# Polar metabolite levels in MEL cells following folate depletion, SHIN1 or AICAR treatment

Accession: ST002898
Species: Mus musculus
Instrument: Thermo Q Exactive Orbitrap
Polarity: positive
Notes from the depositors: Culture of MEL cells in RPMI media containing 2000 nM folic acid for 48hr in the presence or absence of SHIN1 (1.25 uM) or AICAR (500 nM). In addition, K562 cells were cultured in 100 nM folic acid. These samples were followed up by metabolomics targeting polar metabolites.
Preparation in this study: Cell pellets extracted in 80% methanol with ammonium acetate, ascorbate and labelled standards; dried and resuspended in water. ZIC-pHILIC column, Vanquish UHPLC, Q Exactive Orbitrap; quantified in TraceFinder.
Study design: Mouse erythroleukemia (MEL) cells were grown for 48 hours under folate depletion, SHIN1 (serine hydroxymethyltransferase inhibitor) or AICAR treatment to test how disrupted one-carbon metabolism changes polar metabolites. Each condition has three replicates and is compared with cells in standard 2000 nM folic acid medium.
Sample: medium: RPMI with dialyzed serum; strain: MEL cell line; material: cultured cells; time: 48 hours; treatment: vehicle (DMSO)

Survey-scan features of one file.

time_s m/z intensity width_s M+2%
786 152.057 4.6e5 23 -
787 289.139 4.7e5 24 -
787 405.010 3.1e5 12 -
793 334.077 3.6e5 13 -
797 234.077 1.1e6 85 4
797 477.064 4.9e5 10 -
802 216.632 8.6e5 19 -
806 147.113 1.6e6 18 -
806 714.643 1.1e6 35 -
806 130.086 7.4e5 18 -
806 154.124 7.3e5 16 -
806 90.095 6.2e5 18 -
806 714.393 3.4e5 25 -
806 135.088 3.1e5 19 -
808 714.810 1.1e6 22 -
808 714.727 1.1e6 31 -
808 659.749 6.1e5 30 -
808 714.977 5.8e5 7 -
808 659.672 4.9e5 32 -
808 779.702 4.7e5 35 -
808 715.061 3.9e5 7 -
808 660.057 3.0e5 16 -
808 136.100 2.9e5 16 -
814 857.470 2.9e5 16 -
815 612.767 3.5e5 27 -
818 779.884 3.2e5 7 -
820 779.428 4.9e5 12 -
823 175.127 7.5e5 10 -
823 659.826 5.7e5 35 -
823 779.610 4.7e5 38 -
823 659.980 3.4e5 13 -
823 779.793 3.3e5 31 -
824 127.098 1.6e6 7 -
824 70.065 5.7e5 9 -
824 779.519 5.1e5 18 -
826 714.560 1.1e6 31 -
826 612.695 5.3e5 12 -
828 138.106 7.4e5 7 -
828 659.903 5.7e5 27 -
830 70.065 8.0e5 6 -
